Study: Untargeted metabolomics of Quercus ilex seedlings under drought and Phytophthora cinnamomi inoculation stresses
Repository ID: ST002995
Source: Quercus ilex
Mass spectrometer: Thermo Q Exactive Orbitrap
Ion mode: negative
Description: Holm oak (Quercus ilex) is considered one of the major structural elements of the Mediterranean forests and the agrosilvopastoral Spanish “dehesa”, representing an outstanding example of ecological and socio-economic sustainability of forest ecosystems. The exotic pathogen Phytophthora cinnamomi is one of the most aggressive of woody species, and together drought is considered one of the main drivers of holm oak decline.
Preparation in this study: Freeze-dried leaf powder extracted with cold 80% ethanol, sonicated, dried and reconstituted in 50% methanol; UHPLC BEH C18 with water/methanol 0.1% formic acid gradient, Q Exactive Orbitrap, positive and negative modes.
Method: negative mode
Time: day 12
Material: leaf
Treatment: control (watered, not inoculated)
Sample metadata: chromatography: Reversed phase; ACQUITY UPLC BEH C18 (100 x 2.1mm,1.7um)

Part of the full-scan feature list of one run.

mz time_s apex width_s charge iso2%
549.2834 610 1.2e6 2 - -
99.9257 610 1.1e6 147 - -
647.3279 610 8.5e5 2 - -
306.9188 610 6.4e5 239 - -
679.2707 610 5.0e5 2 - -
132.9424 611 6.0e5 185 - -
101.9337 612 4.0e6 6 - -
630.3029 612 8.6e5 3 - -
132.9233 612 6.8e5 211 - -
698.2898 612 5.1e5 3 - -
474.2624 613 4.9e6 3 1 -
365.1400 613 7.3e5 6 1 -
997.5162 614 1.0e6 5 1 22
379.1558 614 2.0e6 15 - -
478.3899 614 1.5e6 3 1 -
279.1634 614 9.2e5 6 1 -
447.1433 614 7.2e5 7 1 -
112.9822 615 3.2e6 20 - -
723.3806 615 3.1e6 2 1 -
539.3352 615 1.2e6 3 1 -
791.3684 615 9.6e5 2 - -
695.2868 616 2.0e6 3 1 -
471.3476 616 1.8e6 3 1 -
645.2584 616 1.5e6 3 - -
611.2836 616 1.2e6 3 - -
517.3531 616 1.2e6 3 - -
607.3225 616 7.9e5 3 - -
553.2628 617 4.5e6 5 1 7
299.2589 618 3.8e6 3 1 -
277.2169 618 9.5e5 6 - -
571.2214 618 7.9e5 6 1 -
249.1495 618 6.7e5 3 - -
367.2463 618 6.4e5 3 1 -
899.4643 618 5.2e5 6 1 -
439.2700 618 5.1e5 6 1 -
114.9896 618 1.9e6 13 - -
101.9337 621 3.9e6 10 - -
723.3805 621 2.3e6 3 - -
323.1683 621 6.4e5 23 1 -
476.2781 622 2.4e6 3 - -
102.9567 622 1.1e6 21 - -
519.3687 622 1.5e6 4 1 -
587.3562 623 1.0e6 4 - -
629.3152 624 1.3e6 2 - -
175.0247 625 1.2e6 6 - -
883.4695 625 1.0e6 4 1 17
564.3303 626 1.8e6 2 - -
577.2684 627 3.1e6 4 1 -
476.2781 627 2.9e6 5 - -
661.2600 627 5.0e5 2 - -
593.2729 627 3.6e6 4 1 -
279.1634 627 1.0e6 4 - -
277.1839 627 6.1e5 6 - -
561.3277 629 4.8e6 3 1 -
101.9337 629 4.4e6 5 - -
431.2200 629 1.8e6 4 - -
629.3154 629 1.1e6 3 - -
474.2624 629 9.4e5 3 - -
767.4219 629 8.1e5 3 - -
487.2912 630 1.1e6 5 1 -
377.1612 631 2.0e6 3 - -
767.3681 631 1.6e6 5 1 -
327.1901 631 1.4e6 16 1 -
725.3964 631 9.8e5 2 - -
445.1444 631 7.3e5 11 - -
519.3687 631 7.0e5 3 - -
555.2780 631 6.4e5 3 - -
587.3563 631 5.3e5 3 - -
112.9818 633 3.3e6 15 - -
513.3064 633 6.1e5 2 - -
577.2682 634 1.8e6 3 - -
78.9590 634 1.6e6 11 - -
529.1462 634 1.3e6 16 1 -
271.2278 634 7.0e5 3 - -
597.1338 634 6.9e5 16 1 -
461.1590 635 2.5e6 17 1 -
379.1557 635 1.5e6 7 1 -
537.3276 635 1.1e6 2 - -
566.3460 636 4.2e6 2 1 -
431.2201 636 1.8e6 4 - -
447.1433 636 5.4e5 8 1 -
279.1633 636 2.2e6 3 - -
478.2937 636 1.3e6 2 - -
608.3179 636 1.1e6 2 - -
519.3687 636 1.1e6 3 - -
452.2781 637 3.1e6 2 - -
593.2729 637 1.6e6 4 1 -
501.3586 638 4.2e6 2 - -
591.3276 638 2.3e6 2 - -
110.9757 639 5.1e6 10 - -
563.3432 639 2.8e6 2 1 -
537.3276 640 2.1e6 3 - -
566.3459 641 2.5e6 3 - -
463.2912 641 1.7e6 5 1 -
421.1876 641 1.4e6 3 - -
531.2782 641 5.9e5 4 - -
271.2278 642 1.4e6 2 - -
505.2574 642 7.5e5 3 - -
563.3433 644 2.0e6 3 - -
523.3400 644 1.6e6 4 - -
591.3276 644 9.9e5 4 - -
501.3587 644 7.5e5 3 - -
489.3069 644 7.1e5 5 1 -
421.2264 646 1.7e6 4 1 -
339.1995 647 4.7e6 20 1 5
112.9817 648 3.1e6 20 - -
328.9034 648 7.7e5 160 - -
433.2358 648 7.5e5 4 1 -
110.9757 649 5.2e6 9 - -
397.2262 649 4.5e6 4 1 -
112.9821 649 3.1e6 5 - -
465.2135 649 5.3e5 4 - -
441.2525 653 2.1e6 3 1 -
266.9189 653 1.2e6 36 1 -
595.2886 653 6.0e5 4 1 -
144.9233 655 3.7e6 183 - -
455.2501 655 1.5e6 4 1 -
433.2358 655 9.1e5 4 - -
299.2588 655 5.1e5 3 - -
485.2787 657 9.4e5 4 1 -
459.2517 657 6.7e5 3 - -
110.9757 658 4.0e6 3 - -
112.9817 658 2.5e6 13 - -
101.9337 659 3.9e6 11 - -
78.9590 659 1.8e6 32 - -
403.2639 659 6.7e5 2 - -
469.2657 661 7.3e5 6 1 -
669.5787 662 2.9e6 2 1 -
737.5659 662 1.9e6 2 - -
755.5245 662 1.8e6 2 - -
394.1746 662 5.1e5 11 - -
505.3325 662 4.9e5 3 - -
112.9816 663 2.6e6 13 - -
355.1578 663 5.0e5 2 - -
549.2443 665 1.7e6 4 1 -
617.2318 666 7.4e5 4 - -
101.9337 666 3.8e6 23 - -
459.3267 666 1.4e6 5 - -
361.1664 668 1.4e6 5 1 -
429.1539 668 5.1e5 5 - -
110.9757 670 3.7e6 7 - -
507.2723 671 7.9e5 4 1 -
112.9821 673 2.2e6 3 - -
391.2884 675 3.6e6 13 1 -
110.9757 677 3.4e6 12 - -
549.2444 680 1.2e6 5 1 -
459.3267 680 6.7e5 3 - -
617.2321 680 5.3e5 5 - -
353.2153 681 1.3e6 21 1 -
555.2840 683 9.8e5 6 1 -
786.8428 684 9.3e5 129 - -
158.9784 684 4.3e6 80 - -
498.9158 684 6.1e5 138 - -
573.3193 685 1.3e6 3 - -
505.3324 685 1.3e6 6 1 -
591.2782 685 6.4e5 2 - -
116.9284 686 3.6e6 5 - -
483.2727 686 3.6e6 5 1 6
101.9337 686 3.2e6 98 - -
551.2598 686 5.7e5 5 1 -
112.9821 687 2.1e6 7 - -
724.8720 688 1.4e6 135 - -
792.8596 688 6.9e5 128 - -
718.8551 690 1.6e6 137 - -
505.3324 691 7.9e5 3 - -
459.3268 692 9.3e5 4 1 -
588.8973 693 3.8e6 141 - -
656.8848 693 2.2e6 139 1 -
110.9757 693 3.1e6 11 - -
430.9280 693 8.9e5 143 - -
112.9822 694 2.3e6 7 - -
158.9784 695 4.5e6 10 - -
449.3123 697 1.2e6 5 1 -
555.2839 697 1.1e6 6 1 -
571.2885 698 1.2e6 7 1 -
362.9407 701 2.2e6 144 - -
478.2938 701 1.1e6 5 1 -
339.1996 702 4.7e6 11 1 4
407.1872 702 5.5e5 11 1 -
337.2053 704 2.8e6 7 1 -
483.2728 705 1.9e6 6 1 -
317.9510 705 1.3e6 144 - -
521.9132 706 6.1e5 135 - -
112.9815 706 2.3e6 29 - -
385.9385 707 8.8e5 145 - -
589.9008 710 5.6e5 127 - -
367.2309 710 5.4e5 29 - -
653.5839 713 9.3e5 2 - -
721.5708 713 8.7e5 3 - -
739.5295 713 6.3e5 2 - -
383.3528 715 5.5e5 2 - -
110.9757 717 3.3e6 23 - -
650.8678 717 2.3e6 139 - -
453.9261 717 7.5e5 141 - -
491.3594 719 4.2e6 6 1 5
559.3465 719 1.2e6 6 1 -
577.2758 719 9.3e5 6 1 -
110.9757 721 3.2e6 7 - -
381.2314 724 1.2e6 7 1 -
112.9817 726 2.3e6 12 - -
